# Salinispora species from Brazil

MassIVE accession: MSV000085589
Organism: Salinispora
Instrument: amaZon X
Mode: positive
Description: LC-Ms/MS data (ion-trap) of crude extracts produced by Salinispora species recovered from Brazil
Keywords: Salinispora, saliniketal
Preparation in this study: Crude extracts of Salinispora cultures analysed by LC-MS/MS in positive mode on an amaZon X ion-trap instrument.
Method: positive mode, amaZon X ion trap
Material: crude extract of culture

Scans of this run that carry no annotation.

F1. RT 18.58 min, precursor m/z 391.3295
	257.0650	40.5
	257.2475	2.4
	258.1287	2.9
	355.2159	4.3
	373.1479	100.0
	374.1620	20.3

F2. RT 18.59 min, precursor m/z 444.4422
	201.0935	10.2
	211.1516	8.6
	229.1080	16.0
	255.1664	28.0
	257.2160	12.3
	267.1406	45.2
	268.1463	13.4
	273.1478	8.1
	281.1795	7.9
	285.1533	100.0
	303.1400	14.5
	344.1493	19.0
	391.4291	11.5
	409.3041	10.4

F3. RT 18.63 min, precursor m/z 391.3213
	257.0741	43.1
	257.2625	2.2
	258.1102	6.5
	303.1174	2.6
	313.0500	2.3
	355.1080	3.7
	373.1443	100.0
	373.3456	3.9
	374.1221	11.0

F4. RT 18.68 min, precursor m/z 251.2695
	207.0981	100.0
	208.0509	2.8
	213.0544	5.7
	233.1168	5.7

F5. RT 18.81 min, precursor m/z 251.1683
	207.1170	91.5
	222.3352	100.0
	231.8600	7.7

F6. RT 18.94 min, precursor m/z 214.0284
	213.9755	100.0

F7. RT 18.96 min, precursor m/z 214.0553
	213.9291	100.0

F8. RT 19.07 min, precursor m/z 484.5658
	211.0861	21.7
	241.1936	23.7
	255.0625	20.7
	257.1476	27.0
	285.2032	79.4
	287.1796	31.5
	293.1565	24.6
	294.1363	21.7
	312.0860	35.9
	315.1484	24.4
	411.1792	21.2
	424.0547	34.2
	466.2836	100.0
	467.2574	74.3

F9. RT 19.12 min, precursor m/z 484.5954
	229.0723	26.6
	254.1169	19.3
	293.1750	47.2
	338.0232	21.5
	423.2100	18.6
	439.1708	17.8
	441.6825	25.0
	445.9300	24.4
	448.2704	19.1
	449.2640	30.1
	450.1486	19.0
	466.3048	100.0
	467.2177	81.6
	475.1801	18.5

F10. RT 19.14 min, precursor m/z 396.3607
	205.0376	20.4
	214.0002	17.1
	234.2416	18.2
	235.0956	33.5
	269.1810	45.7
	280.1486	16.5
	301.2735	26.9
	350.9412	18.4
	360.2419	17.8
	361.1797	19.3
	378.2444	71.0
	380.1482	44.2
	381.2916	100.0
	382.3838	43.5

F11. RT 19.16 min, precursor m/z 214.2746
	213.8980	100.0

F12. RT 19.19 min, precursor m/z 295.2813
	207.0208	6.2
	221.0910	42.8
	239.0609	100.0
	251.1962	29.5
	277.2423	7.9

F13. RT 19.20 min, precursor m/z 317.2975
	214.1482	53.4
	232.8667	28.8
	239.0229	41.0
	255.9917	63.8
	261.1174	14.7
	267.1483	50.5
	269.1170	33.3
	273.1482	100.0
	274.1700	18.4
	281.1484	34.2
	286.0233	87.2
	297.1327	78.5
	298.0284	37.0
	299.1481	20.6

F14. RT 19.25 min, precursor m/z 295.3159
	207.1423	41.0
	221.0488	34.5
	234.1790	4.4
	239.1244	100.0
	240.2094	2.8
	251.1550	46.3
	276.0546	5.9
	276.3108	3.4

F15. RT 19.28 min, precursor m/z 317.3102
	261.0475	100.0

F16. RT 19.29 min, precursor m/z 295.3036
	207.0614	39.1
	221.0949	14.4
	239.0896	100.0
	251.2213	40.9
	267.2397	3.0

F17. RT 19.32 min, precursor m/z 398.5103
	211.1801	42.8
	225.0548	21.6
	253.1181	100.0
	253.2343	23.7
	258.0854	27.0
	271.0856	34.8
	275.0233	15.6
	293.2108	58.3
	327.1778	16.4
	354.2422	49.2
	368.2411	24.1
	382.3990	41.0
	383.3682	47.0

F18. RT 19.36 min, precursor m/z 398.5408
	201.1173	51.7
	203.0769	52.8
	207.1173	61.3
	212.0853	34.4
	225.1185	100.0
	238.1171	46.4
	253.1556	89.0
	271.1171	25.3
	327.2842	97.3
	339.2098	28.6
	364.1795	31.5
	380.2556	54.2
	382.2733	59.1
	383.2266	82.7

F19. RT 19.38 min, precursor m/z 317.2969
	253.1478	60.0
	271.0854	78.0
	298.0546	100.0

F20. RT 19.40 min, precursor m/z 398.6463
	211.0789	14.0
	225.1170	19.2
	253.1513	70.2
	254.1795	10.1
	271.2729	6.7
	327.2535	100.0
	327.8040	6.1
	344.3673	11.5
	354.3362	7.0
	380.3527	36.1
	381.3976	6.8
	382.2214	10.4
	383.2307	25.2
	383.4149	11.9

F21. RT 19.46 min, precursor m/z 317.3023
	299.2418	100.0

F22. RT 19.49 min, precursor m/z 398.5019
	210.0860	42.4
	247.2421	41.5
	253.1967	17.9
	271.1997	43.9
	280.2110	25.7
	288.1171	21.7
	305.1792	13.5
	327.2514	100.0
	328.2418	51.0
	335.0971	57.8
	370.1799	24.5
	380.3091	51.2
	381.3719	16.2
	383.2636	48.7

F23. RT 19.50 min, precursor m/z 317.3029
	200.9602	100.0
	229.1790	11.2
	273.0235	23.0
	275.0540	28.2
	296.8975	9.1

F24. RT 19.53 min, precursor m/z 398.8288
	227.0547	26.5
	229.0234	34.9
	236.9504	17.7
	253.0715	21.1
	271.3044	39.3
	275.0234	26.3
	278.2787	31.1
	296.1169	30.0
	327.1733	23.9
	355.0687	47.3
	368.3040	16.6
	371.1520	28.0
	380.2623	33.5
	381.3132	100.0

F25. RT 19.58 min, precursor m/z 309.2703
	209.1469	5.9
	231.0851	19.2
	245.1171	41.9
	248.9613	57.6
	263.0547	12.6
	264.2097	18.8
	290.1792	36.7
	291.1471	100.0

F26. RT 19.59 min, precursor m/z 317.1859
	201.9907	14.9
	213.1167	16.5
	244.0890	52.5
	247.1479	14.1
	254.1155	16.6
	260.0088	22.1
	263.1791	40.2
	272.1783	21.0
	286.9916	17.7
	298.2675	100.0
	300.3046	58.1
	302.1350	25.5

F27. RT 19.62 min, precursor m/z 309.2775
	217.0547	9.6
	239.0851	23.9
	264.1485	56.4
	290.3341	12.2
	291.1656	100.0
	291.9302	10.7

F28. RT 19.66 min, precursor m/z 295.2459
	221.1790	3.8
	222.0335	20.7
	250.0612	4.7
	267.0886	100.0
	276.1483	5.2
	277.0206	4.4

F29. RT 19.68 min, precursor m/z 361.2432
	219.0230	20.7
	224.8980	24.0
	257.0543	37.4
	271.0234	45.4
	272.1172	36.5
	280.2107	25.2
	299.1789	41.6
	308.0859	27.1
	325.2473	43.4
	332.9620	34.4
	341.2517	43.0
	342.1738	100.0
	343.1395	20.6
	351.6795	59.9

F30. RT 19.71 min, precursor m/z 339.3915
	208.8984	2.9
	221.0804	6.6
	251.1998	20.1
	265.1255	6.9
	271.1480	4.1
	283.1148	100.0
	294.0223	2.4
	295.1847	12.2
	303.3045	5.2
	321.0234	5.6
	321.2655	5.2
	323.1507	3.4

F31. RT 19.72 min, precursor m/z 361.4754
	206.8672	49.6
	213.0227	25.1
	215.0543	45.0
	225.0227	16.5
	230.1470	22.2
	245.1139	23.4
	303.0542	39.4
	313.9613	35.4
	317.1335	100.0
	317.3076	28.3
	320.0853	79.9
	325.1480	78.8
	332.2108	49.4
	343.1842	55.7

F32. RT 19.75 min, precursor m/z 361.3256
	223.2105	90.0
	225.0422	5.3
	261.0230	100.0
	308.1476	91.7
	313.3305	11.2

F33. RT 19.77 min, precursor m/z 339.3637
	204.0229	4.6
	219.0541	6.1
	221.0692	22.8
	233.0537	2.6
	239.1783	2.8
	251.1733	22.9
	283.1105	100.0
	283.3439	3.1
	284.1178	10.2
	295.2690	13.3
	303.3210	13.8
	321.2055	12.3

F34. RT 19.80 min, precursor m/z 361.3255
	250.1174	40.3
	306.1163	30.7
	313.0855	100.0

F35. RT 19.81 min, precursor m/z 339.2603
	207.1484	2.9
	221.1249	3.9
	233.1431	17.3
	239.1060	10.3
	246.1483	8.8
	251.1291	19.2
	265.1163	4.6
	278.0859	9.4
	283.0850	100.0
	290.2109	12.0
	295.1553	12.2
	303.1481	5.4
	321.1414	4.8
	322.1486	4.7

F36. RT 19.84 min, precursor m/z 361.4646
	213.1165	18.0
	231.9913	54.4
	270.0234	100.0
	274.1790	18.1
	276.0214	15.8
	279.9920	12.5
	289.1794	29.3
	296.1499	18.4
	304.1171	61.0
	305.1511	37.4
	307.3658	21.5
	314.0239	41.5
	316.2104	48.1
	343.9934	17.9

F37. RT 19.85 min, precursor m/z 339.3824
	221.0683	34.9
	232.9613	8.6
	237.2098	5.4
	239.9917	12.0
	240.2784	6.1
	251.1682	18.7
	278.9922	6.1
	283.1599	86.6
	283.2882	8.0
	284.1802	100.0
	295.1328	25.2
	320.9900	4.2
	321.2447	12.5
	322.1171	35.5

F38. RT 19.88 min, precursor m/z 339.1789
	226.2731	27.1
	249.1169	30.5
	251.2002	40.0
	253.9608	23.8
	263.1171	29.0
	265.0685	45.4
	279.0587	32.3
	283.2000	96.5
	295.1219	40.6
	303.2269	100.0
	311.3519	60.9
	320.0928	66.0
	321.1582	80.2
	327.2109	33.1

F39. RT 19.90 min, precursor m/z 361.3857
	224.9611	14.6
	226.0231	9.2
	250.9297	6.3
	261.0228	8.0
	287.0853	6.6
	297.1700	12.1
	305.0653	19.2
	307.1795	12.8
	316.0873	14.6
	316.7105	10.3
	325.1166	28.3
	330.2736	9.3
	343.1718	100.0
	344.2412	8.0

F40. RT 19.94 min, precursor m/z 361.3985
	223.9608	11.5
	233.1797	23.0
	239.1791	19.2
	243.0226	13.1
	260.1483	13.6
	261.1798	11.6
	267.1172	24.2
	283.1530	32.3
	305.1486	11.0
	307.2125	60.3
	315.0857	17.4
	325.2374	16.0
	327.2129	10.8
	343.0598	100.0

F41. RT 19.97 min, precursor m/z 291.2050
	212.0542	100.0
	221.0200	16.7
	237.1367	2.2
	272.0540	66.7

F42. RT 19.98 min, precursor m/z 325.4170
	206.9291	21.1
	209.0860	50.6
	254.0530	3.5
	289.0819	100.0
	289.2944	4.5
	301.9608	18.2
	306.9658	48.5
	307.1435	17.3
	307.2879	14.3
	309.1172	14.1
	309.3428	13.0
	310.0228	14.1
	311.0235	26.4

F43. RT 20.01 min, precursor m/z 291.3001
	207.9912	76.4
	253.0232	100.0

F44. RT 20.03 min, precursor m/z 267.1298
	221.2416	100.0
	223.0852	49.7
	230.1483	90.0
	231.2415	88.4
	248.2084	37.4
	249.0211	66.1

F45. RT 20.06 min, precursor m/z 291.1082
	230.1174	71.9
	235.1478	62.9
	244.0851	100.0
	255.1180	23.2
	273.1166	93.8
	274.0482	11.5
	281.1163	28.8

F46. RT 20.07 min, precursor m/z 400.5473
	219.1795	2.9
	263.9631	3.9
	265.0487	3.0
	266.1168	3.0
	321.0858	3.1
	341.3043	3.7
	354.1502	3.6
	358.0856	3.0
	364.2878	6.2
	365.2734	3.9
	382.1672	15.9
	383.2371	100.0
	383.4268	6.9
	384.1740	10.6

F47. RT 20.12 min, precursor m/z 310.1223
	227.0231	6.5
	228.9605	8.4
	235.0855	7.8
	247.1420	15.7
	251.1487	6.4
	253.1170	14.1
	263.0551	12.3
	273.1409	20.2
	277.1260	12.5
	281.0450	36.1
	291.1512	100.0
	291.3429	8.6
	292.1823	33.7
	294.0547	9.3

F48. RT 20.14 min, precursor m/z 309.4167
	206.9283	13.5
	208.8953	5.4
	213.1791	25.7
	227.0591	40.1
	247.1775	7.1
	249.1767	5.2
	251.0209	6.0
	255.0231	12.2
	265.1158	8.4
	273.3405	32.3
	281.0109	48.5
	282.1482	15.5
	291.2079	100.0
	292.1599	25.4

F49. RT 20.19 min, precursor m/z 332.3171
	227.9915	24.7
	249.1181	6.4
	261.0231	35.2
	273.0519	5.0
	275.0290	9.0
	276.0862	26.6
	285.8985	32.6
	314.1977	100.0

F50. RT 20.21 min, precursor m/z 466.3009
	214.9608	20.3
	262.1002	19.8
	294.1161	30.8
	335.0548	25.2
	343.2098	23.8
	367.2009	31.8
	368.1727	19.7
	406.2012	41.7
	407.2041	29.9
	430.2390	26.9
	447.2854	55.9
	448.1871	100.0
	448.3601	29.4
	449.3278	37.7

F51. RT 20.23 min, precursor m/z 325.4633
	207.0108	44.4
	224.1166	13.3
	243.9917	12.4
	263.0698	36.1
	263.2617	11.1
	264.9601	11.1
	278.1483	35.4
	279.0811	13.5
	281.1165	15.7
	289.0779	39.9
	289.2942	12.8
	307.3010	100.0
	308.1016	32.0
	309.1169	17.4

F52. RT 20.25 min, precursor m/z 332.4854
	220.0828	2.9
	245.1480	8.7
	272.1454	4.1
	296.2428	10.2
	297.2419	24.0
	314.1378	100.0
	315.0854	7.8

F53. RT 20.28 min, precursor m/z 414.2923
	204.1290	31.6
	205.0831	5.8
	211.1014	4.8
	253.1360	32.0
	254.1266	4.0
	271.1273	11.0
	368.1769	7.1
	378.2467	5.2
	382.2909	27.1
	383.2274	4.5
	395.2943	7.4
	396.3097	100.0
	396.4803	9.6
	397.3299	30.4

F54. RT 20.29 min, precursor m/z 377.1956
	230.1171	22.6
	232.9465	23.6
	247.0855	23.6
	254.1468	27.8
	268.0857	29.1
	302.1173	27.7
	313.2731	39.9
	316.2742	29.8
	317.0607	45.8
	329.1482	27.4
	334.0232	26.7
	340.2425	33.8
	358.1680	100.0
	359.1775	91.8

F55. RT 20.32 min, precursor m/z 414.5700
	204.1305	90.3
	205.1060	8.9
	210.9866	2.2
	253.1630	9.7
	254.1688	6.2
	271.0746	2.9
	326.2654	4.8
	341.2833	2.3
	354.2924	3.3
	368.2269	2.8
	382.3212	70.0
	383.3369	13.0
	396.3060	100.0
	397.3164	23.5

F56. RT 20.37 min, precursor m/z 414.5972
	204.1152	100.0
	205.1458	8.8
	219.2038	4.1
	253.1533	15.7
	259.1992	8.9
	272.3230	3.6
	341.3597	4.1
	355.1381	4.3
	368.2462	3.5
	382.2830	70.5
	383.2176	14.4
	396.3098	89.5
	397.3211	23.9
	397.4695	3.3

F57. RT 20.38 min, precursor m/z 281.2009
	218.9921	100.0
	262.0856	51.4
	263.0859	18.8
	271.6481	39.4

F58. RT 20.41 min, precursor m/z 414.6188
	204.1661	73.5
	205.1011	9.0
	253.1420	8.4
	259.2280	8.2
	271.2331	7.8
	272.2722	4.7
	341.1882	4.9
	354.2722	5.7
	368.2974	9.8
	369.2661	5.3
	382.2944	73.8
	383.3688	7.6
	396.3101	100.0
	397.2808	33.4

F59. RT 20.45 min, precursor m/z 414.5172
	204.1284	100.0
	205.1608	13.9
	211.1036	4.6
	253.2639	3.9
	272.1901	11.8
	341.3640	4.4
	354.3567	3.5
	368.2618	5.0
	378.2000	8.3
	382.3148	65.8
	383.3313	21.7
	395.2734	4.1
	396.2700	99.0
	397.3266	30.4

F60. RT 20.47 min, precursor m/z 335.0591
	225.2109	23.6
	243.0223	3.3
	247.0239	23.0
	258.0545	17.9
	260.8983	18.8
	262.0126	100.0
	274.8649	5.8
	281.2104	25.3
	291.9922	34.3
	316.0186	34.9
	319.2102	17.0

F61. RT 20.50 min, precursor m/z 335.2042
	261.1174	24.2
	261.8983	100.0
	316.1171	56.8
	317.2418	78.1

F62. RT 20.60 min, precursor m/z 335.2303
	232.0223	20.9
	242.0713	100.0
	261.9609	32.2
	263.0229	35.5
	289.2301	46.9
	291.0541	47.6
	299.2094	18.9
	306.0233	48.3
	308.9889	7.2
	316.1769	9.7
	317.0219	12.6
	319.3027	5.8

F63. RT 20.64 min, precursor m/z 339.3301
	223.2421	9.0
	227.0644	10.7
	233.2105	8.5
	251.2104	14.8
	254.2730	6.1
	261.1506	12.5
	265.0861	5.8
	277.0853	7.8
	279.1628	72.0
	280.1885	24.1
	281.1791	7.5
	295.2109	13.9
	321.1662	100.0
	322.1681	14.6

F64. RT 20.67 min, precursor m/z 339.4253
	228.1486	8.2
	253.1799	8.7
	255.0221	4.3
	257.0854	2.8
	260.0536	4.8
	261.1483	9.4
	268.9921	10.1
	277.2399	10.5
	279.1014	10.7
	280.1791	8.3
	290.9283	4.3
	303.0532	3.3
	304.3049	11.5
	321.2102	100.0

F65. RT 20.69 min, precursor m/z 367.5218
	233.1528	13.5
	305.1395	2.5
	307.2233	4.2
	309.2767	2.6
	323.1114	100.0
	323.3072	5.8
	324.0652	17.6
	331.1717	3.1
	339.0540	2.3
	349.0727	2.7
	359.0858	2.5

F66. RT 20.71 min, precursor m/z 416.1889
	204.1377	100.0
	205.1301	20.4
	222.9867	5.7
	255.2246	20.8
	277.1131	8.0
	329.2284	19.1
	330.2773	6.1
	343.1323	9.1
	379.2405	10.3
	384.3050	37.5
	385.2682	10.5
	397.2972	35.5
	398.3325	88.7
	399.3420	22.3

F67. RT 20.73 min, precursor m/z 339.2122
	202.0321	38.4
	205.1791	25.4
	240.1484	14.2
	246.1175	26.1
	261.0865	21.7
	266.1482	46.2
	280.1301	24.0
	281.1940	14.1
	282.9916	11.6
	303.2359	100.0
	311.2109	18.1
	320.1317	40.0
	320.2994	11.2
	321.2234	94.8

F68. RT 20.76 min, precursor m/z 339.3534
	221.0547	12.7
	253.0552	8.0
	261.2107	28.5
	267.0995	50.4
	277.1697	27.3
	279.2419	16.0
	281.1165	14.2
	282.2097	7.8
	283.1796	16.7
	294.1836	10.2
	303.3072	57.8
	310.9604	8.5
	321.1871	100.0
	322.2095	27.2

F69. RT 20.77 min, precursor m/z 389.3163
	215.0595	12.8
	263.0545	14.2
	273.2152	15.5
	277.9918	19.8
	293.1655	28.2
	304.2763	13.0
	313.0737	24.9
	317.1908	16.3
	325.2035	51.1
	329.1295	22.4
	331.1531	35.7
	335.1405	30.2
	353.2502	49.2
	371.2364	100.0

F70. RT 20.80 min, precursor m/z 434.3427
	235.1316	9.8
	260.2053	2.4
	295.1533	34.4
	296.1644	4.6
	300.1400	100.0
	301.1877	23.6
	374.2139	90.5
	375.2095	15.8
	380.3195	2.5
	397.3078	2.2
	398.3292	3.0
	416.3150	6.1

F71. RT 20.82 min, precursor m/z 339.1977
	202.0151	100.0
	202.1238	10.2
	223.0856	5.8
	227.1170	5.9
	243.3045	8.8
	259.2427	5.9
	277.0857	6.0
	282.9920	8.3
	292.2104	7.3
	303.2412	23.2
	304.0548	9.9
	320.2208	26.9
	321.2725	36.8
	322.1168	11.7

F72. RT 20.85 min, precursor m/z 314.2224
	201.0856	35.2
	225.1796	43.1
	253.1399	44.6
	254.0043	54.5
	255.2411	18.8
	257.1472	14.1
	268.0853	12.4
	268.9609	40.6
	277.0984	98.3
	278.1585	51.1
	294.9298	15.5
	295.1931	56.2
	296.0580	96.7
	297.0192	100.0

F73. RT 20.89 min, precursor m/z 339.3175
	202.9290	5.4
	225.1157	13.9
	235.0253	34.1
	237.0227	7.3
	247.2732	23.1
	269.0537	8.9
	277.1891	70.3
	278.9976	30.1
	281.1248	17.4
	293.1797	23.8
	303.2294	19.9
	321.2323	100.0
	322.3981	20.5
	324.6794	22.3

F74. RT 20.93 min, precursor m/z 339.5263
	202.0238	15.7
	203.0542	72.3
	222.9927	24.3
	267.0797	100.0
	277.1650	11.7
	282.0538	15.0
	283.1172	56.6
	284.1484	88.4
	294.2352	22.6
	297.0862	24.1
	297.9917	15.6
	303.2094	25.7
	312.0234	10.2
	321.1335	68.4

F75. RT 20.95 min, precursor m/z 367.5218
	233.0815	9.8
	239.9610	3.2
	264.9968	3.7
	305.2020	100.0
	306.1733	7.7
	307.1171	42.6
	309.1193	6.0
	321.1176	6.2
	322.0795	6.5
	323.1745	5.8
	331.1901	3.3
	336.1171	2.8
	349.1356	17.3
	350.1802	4.3

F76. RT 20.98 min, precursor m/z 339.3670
	202.1159	19.2
	208.0853	16.5
	211.9612	64.4
	216.0539	21.7
	234.9604	41.1
	261.0226	19.5
	267.1972	63.0
	274.1775	6.1
	277.1187	26.2
	279.0835	16.5
	279.9811	51.4
	303.2203	58.8
	321.1732	100.0

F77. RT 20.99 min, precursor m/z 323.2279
	233.1172	5.2
	259.0305	10.5
	259.2127	5.5
	261.2601	6.9
	262.0863	8.0
	268.1791	5.7
	269.1797	8.4
	287.1839	26.6
	293.2734	8.2
	296.2040	7.8
	304.1166	8.9
	305.1282	100.0
	306.0904	15.0
	310.1483	5.8

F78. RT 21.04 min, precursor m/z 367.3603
	208.1722	11.9
	209.2422	7.8
	237.0232	9.0
	281.9782	9.5
	305.1582	100.0
	305.3282	11.0
	306.1508	15.3
	307.1085	16.2
	309.1129	13.7
	323.1376	16.2
	330.3047	8.2
	331.0821	16.4
	336.0544	11.5
	349.1401	22.2

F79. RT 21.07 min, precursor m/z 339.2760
	204.0540	3.4
	207.1174	4.7
	219.0860	3.9
	263.2104	4.1
	265.1270	53.2
	266.1981	9.0
	269.9605	10.7
	296.0232	15.4
	303.2919	26.2
	307.8980	5.0
	311.0860	4.7
	321.1779	100.0
	321.3949	7.7
	322.1795	5.7

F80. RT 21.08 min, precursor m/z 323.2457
	203.0536	8.9
	208.1171	23.8
	223.2096	10.1
	234.8669	20.7
	237.1653	40.5
	262.0998	40.8
	267.0853	14.8
	280.1482	11.1
	287.0887	26.0
	288.0911	19.7
	288.3079	13.4
	305.1854	100.0
	306.1170	18.9
	309.0852	10.6

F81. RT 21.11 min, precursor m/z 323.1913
	200.0249	7.1
	203.1477	16.5
	234.1469	5.4
	243.1674	9.7
	259.0027	20.7
	261.1349	18.6
	261.9919	25.6
	276.3176	19.9
	279.2735	13.8
	287.1423	35.6
	304.1799	26.3
	305.0892	100.0
	306.0879	8.3
	313.1794	12.7

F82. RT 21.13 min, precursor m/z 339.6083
	248.1486	10.0
	255.0237	2.9
	265.1194	98.9
	277.1799	5.4
	279.1798	2.9
	297.2735	3.0
	303.2349	18.4
	303.3586	2.7
	304.3435	10.3
	321.1897	100.0
	321.9777	4.7
	322.2851	4.1
	324.3042	2.6
	331.0545	4.7

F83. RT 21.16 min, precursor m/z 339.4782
	213.1795	8.5
	225.0858	3.9
	251.0881	5.0
	265.0905	100.0
	266.1796	8.2
	269.2106	6.8
	277.1864	7.4
	283.1791	4.9
	285.2720	2.8
	297.2111	3.9
	303.1533	12.5
	303.3162	5.8
	321.0399	11.5
	322.0542	3.5

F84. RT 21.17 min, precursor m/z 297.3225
	242.9921	8.6
	264.9948	20.9
	269.0544	8.9
	278.1791	8.6
	279.0737	100.0
	279.3416	10.5

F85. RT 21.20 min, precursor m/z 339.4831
	205.1171	10.8
	237.0858	34.2
	239.0638	4.5
	265.0487	99.3
	265.1793	6.5
	266.1169	7.3
	268.9913	5.5
	277.1415	25.9
	303.1808	30.8
	304.0867	10.8
	321.1806	100.0
	322.1799	8.2

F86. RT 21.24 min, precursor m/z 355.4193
	200.9605	19.3
	204.0858	9.9
	224.9606	12.6
	235.0234	17.5
	237.9606	12.6
	259.0535	5.5
	264.9932	6.3
	271.0858	10.2
	274.9923	8.3
	283.0849	7.2
	289.1483	16.3
	296.1797	17.2
	309.1794	20.1
	337.1624	100.0

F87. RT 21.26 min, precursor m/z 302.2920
	211.1794	14.1
	212.9922	21.4
	218.1168	21.8
	231.0778	19.2
	239.1485	36.8
	241.1182	100.0
	242.1796	21.2
	243.2417	17.6
	257.1172	24.4
	259.2064	21.5
	265.1166	12.7
	267.2721	14.6
	283.2591	28.2
	284.1960	95.1

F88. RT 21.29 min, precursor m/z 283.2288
	205.0235	10.3
	222.0544	15.3
	229.0857	8.7
	239.0229	7.3
	246.9321	11.9
	247.1448	12.3
	251.1174	3.8
	264.0603	7.3
	264.2545	4.9
	265.1596	100.0

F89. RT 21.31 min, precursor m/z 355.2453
	231.2122	19.0
	234.0854	12.6
	235.2111	16.1
	249.0918	24.0
	252.0544	20.4
	284.1168	34.7
	295.0547	13.7
	310.2809	25.9
	319.1886	24.4
	332.8048	9.4
	336.2173	79.1
	337.1684	100.0
	339.0544	21.6
	347.9351	11.7

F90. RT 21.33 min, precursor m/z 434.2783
	221.0834	8.0
	264.1020	10.0
	293.0553	7.2
	295.1434	100.0
	296.1572	8.1
	309.1365	6.7
	321.1080	9.1
	355.1393	7.1
	374.2230	12.6
	397.2933	14.4
	398.2434	9.9
	406.7422	6.6
	416.2295	24.8
	417.1757	10.6

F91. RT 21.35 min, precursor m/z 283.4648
	205.0858	11.6
	208.9921	26.9
	221.0542	14.0
	228.9922	21.7
	249.0222	11.8
	250.0899	26.0
	265.2056	100.0
	266.0646	36.5
	266.2821	13.4
	269.0855	5.6
